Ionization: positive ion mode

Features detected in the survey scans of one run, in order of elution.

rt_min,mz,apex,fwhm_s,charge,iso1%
0.05,131.986,5.9e0,2,-,-
0.07,186.957,5.3e1,3,-,-
0.08,101.065,4.1e0,3,-,-
0.08,114.080,5.1e0,3,-,-
0.10,347.874,2.0e0,5,-,-
0.11,187.950,5.1e0,3,-,-
0.11,619.662,3.0e0,3,-,-
0.12,372.871,2.0e0,3,-,-
0.13,145.968,1.6e1,3,-,-
0.13,159.965,1.2e1,4,-,-
0.14,157.030,7.1e0,4,-,-
0.14,129.037,5.3e0,4,-,-
0.16,118.942,1.1e1,6,-,-
0.18,144.984,4.1e0,5,-,-
0.18,114.068,3.0e0,4,-,-
0.18,451.769,2.0e0,2,-,-
0.19,184.988,1.4e1,4,-,-
0.19,404.271,2.0e0,4,-,-
0.20,143.043,4.1e0,4,-,-
0.20,105.962,3.0e0,7,-,-
0.20,115.976,2.0e0,6,-,-
0.21,241.876,9.9e0,7,-,-
0.21,171.989,8.1e0,4,-,-
0.22,114.975,1.1e1,3,-,-
0.22,187.948,8.1e0,5,-,-
0.23,210.940,9.8e0,9,-,-
0.23,234.933,5.9e0,4,-,-
0.24,193.925,1.1e1,7,-,-
0.24,223.063,5.1e0,3,-,-
0.25,145.950,2.2e1,4,-,-
0.26,146.931,7.1e0,5,-,-
0.26,112.964,7.1e0,6,-,-
0.26,129.995,4.6e0,3,-,-
0.27,158.005,1.8e1,13,-,-
0.27,129.043,8.0e0,4,-,-
0.28,113.967,3.5e1,6,-,-
0.28,142.959,1.9e1,4,-,-
0.29,147.961,3.0e0,4,-,-
0.30,163.948,1.0e1,4,-,-
0.30,115.124,2.0e0,5,-,-
0.30,156.973,1.3e1,8,-,-
0.31,139.034,1.7e1,5,-,-
0.32,101.110,2.0e0,3,-,-
0.33,102.093,6.1e0,3,-,-
0.34,137.058,2.0e0,5,-,-
0.35,106.987,3.0e0,4,-,-
0.36,117.941,1.3e1,4,-,-
0.36,115.955,3.0e0,3,-,-
0.37,147.951,6.1e0,4,-,-
0.37,347.838,3.0e0,3,-,-
0.38,141.012,5.1e0,5,-,-
0.39,143.962,3.8e1,5,-,-
0.40,151.954,1.0e1,4,-,-
0.40,420.832,2.0e0,4,-,-
0.41,130.005,9.1e0,6,-,-
0.41,143.054,3.0e0,4,-,-
0.42,128.969,1.7e1,6,-,-
0.43,186.958,3.9e1,6,-,-
0.43,158.008,2.2e1,3,-,-
0.43,258.878,1.0e1,5,-,-
0.43,275.878,4.4e0,4,-,-
0.44,165.063,3.6e0,5,-,-
0.44,100.509,2.0e0,4,-,-
0.46,118.945,1.3e1,9,-,-
0.46,140.956,6.1e0,5,-,-
0.46,369.828,3.0e0,4,-,-
0.47,186.963,4.6e1,6,-,-
0.47,102.015,6.5e0,6,-,-
0.49,405.765,2.0e0,5,-,-
0.50,128.960,1.6e1,3,-,-
0.50,146.945,1.0e1,7,-,-
0.50,112.958,1.0e1,3,-,-
0.50,107.955,8.1e0,4,-,-
0.50,114.976,7.1e0,4,-,-
0.51,130.970,6.0e1,4,-,-
0.51,303.883,8.4e0,4,-,-
0.52,106.992,5.1e0,6,-,-
0.54,113.967,3.4e1,9,-,-
0.54,139.026,2.0e1,7,-,-
0.54,117.939,1.9e1,13,-,-
0.55,156.961,9.1e0,4,-,-
0.55,101.036,6.1e0,3,-,-
0.56,143.961,3.2e1,9,-,-
0.56,101.053,1.1e1,4,-,-
0.56,165.095,4.1e0,4,-,-
0.57,147.054,4.1e0,8,-,-
0.57,111.982,3.0e0,3,-,-
0.59,130.969,6.2e1,9,-,-
0.59,102.103,4.1e0,4,-,-
0.59,108.955,2.0e0,3,-,-
0.60,149.959,2.2e1,3,-,-
0.60,114.979,1.2e1,4,-,-
0.60,179.060,5.1e0,3,-,-
0.61,102.024,7.8e0,5,-,-
0.61,201.014,5.1e0,6,-,-
0.62,107.955,8.1e0,6,-,-
0.63,111.028,2.2e1,6,-,-
0.63,141.002,7.1e0,6,-,-
0.66,143.961,3.4e1,3,-,-
0.66,101.044,1.0e1,5,-,-
0.70,410.927,9.1e1,4,-,-
0.70,728.848,3.0e1,3,-,-
0.71,496.917,7.4e1,3,-,-
0.71,100.027,5.5e1,3,-,-
0.71,327.897,4.4e1,3,-,-
0.72,156.020,6.6e1,6,-,-
0.72,123.043,5.8e1,4,-,-
0.72,214.922,5.2e1,4,-,-
0.72,110.267,4.5e1,3,-,-
0.72,110.311,1.9e1,3,-,-
0.73,153.034,8.2e1,4,-,-
0.79,1192.433,6.7e1,3,-,-
0.85,120.069,7.9e1,4,-,-
0.85,690.819,2.3e1,3,-,-
0.95,133.064,7.2e1,3,-,-
0.96,798.154,5.8e1,2,-,-
0.98,332.146,4.3e1,5,-,-
1.00,518.991,3.8e1,7,-,-
1.01,265.012,4.4e1,6,-,-
1.03,247.036,6.7e1,5,-,-
1.04,629.934,1.8e1,5,-,-
1.06,111.030,1.6e1,3,-,-
1.07,258.137,1.0e1,4,-,-
1.07,101.020,1.0e1,5,-,-
1.10,275.997,1.2e1,4,-,-
1.11,134.049,2.7e1,9,-,-
1.11,133.063,2.2e1,6,-,-
1.11,199.026,2.1e1,5,-,-
1.12,157.013,7.1e1,11,-,-
1.13,113.966,1.1e1,10,-,-
1.14,111.035,2.1e1,4,-,-
1.15,129.019,2.5e1,6,-,-
1.16,143.033,1.7e1,3,-,-
1.17,231.976,1.7e1,4,-,-
1.18,148.063,8.5e1,10,-,-
1.18,169.013,3.6e1,8,-,-
1.18,434.987,2.3e1,4,-,-
1.18,139.031,2.0e1,5,-,-
1.18,216.991,1.3e1,2,-,-
1.18,102.056,1.8e1,3,-,-
1.21,247.034,5.1e1,5,-,-
1.21,572.054,4.3e1,5,-,-
1.21,359.971,8.3e0,4,-,-
1.22,129.024,4.1e1,4,-,-
1.23,610.025,1.3e1,4,-,-
1.23,130.054,4.3e1,4,-,-
1.27,147.075,3.8e1,3,-,-
1.27,115.046,1.1e1,3,-,-
1.28,189.040,1.3e1,5,-,-
1.29,143.976,1.3e1,4,-,-
1.30,543.080,1.9e1,4,-,-
1.31,130.968,2.6e1,4,-,-
1.34,128.952,1.7e1,5,-,-
1.34,127.040,1.7e1,5,-,-
1.35,143.031,9.1e0,6,-,-
1.36,185.009,6.1e1,8,-,-
1.37,158.962,5.0e1,5,-,-
1.37,130.974,3.1e1,10,-,-
1.39,182.973,1.3e1,4,-,-
1.41,408.987,9.1e0,3,-,-
1.41,154.964,8.1e0,3,-,-
1.42,141.961,5.4e1,6,-,-
1.42,244.004,1.4e1,5,-,-
1.45,251.074,5.7e1,8,-,-
1.46,311.971,6.5e0,4,-,-
1.48,285.942,1.0e1,4,-,-
1.50,101.042,1.0e1,5,-,-
1.50,118.085,8.3e0,4,-,-
1.51,243.992,2.3e1,6,-,-
1.51,127.045,1.0e1,3,-,-
1.51,113.026,5.2e1,4,-,-
1.51,118.089,1.2e1,6,-,-
1.52,104.106,6.1e0,3,-,-
1.53,409.023,8.4e1,3,-,-
1.53,210.078,1.0e1,4,-,-
1.54,175.030,7.1e1,6,-,-
1.54,182.985,8.9e0,7,-,-
1.54,333.944,5.3e0,4,-,-
1.55,157.016,7.6e1,7,-,-
1.56,201.967,3.4e1,7,-,-
1.61,113.967,1.7e1,6,-,-
1.62,128.957,1.9e1,5,-,-
1.62,143.968,1.8e1,3,-,-
1.62,102.012,5.1e0,7,-,-
1.64,158.964,6.5e1,4,-,-
1.64,183.080,6.1e0,4,-,-
1.64,156.970,6.0e0,3,-,-
1.67,119.063,1.3e1,4,-,-
1.67,202.951,1.8e1,4,-,-
1.67,211.945,6.1e0,6,-,-
1.68,184.992,1.8e1,5,-,-
1.68,185.938,6.1e0,5,-,-
1.68,114.073,5.1e0,4,-,-
1.69,261.059,2.0e1,5,-,-
1.69,147.044,1.3e1,4,-,-
1.69,160.094,4.0e0,4,-,-
1.70,111.032,2.6e1,6,-,-
1.70,143.028,8.1e0,5,-,-
1.70,162.073,6.1e0,6,-,-
1.70,305.947,5.1e0,5,-,-
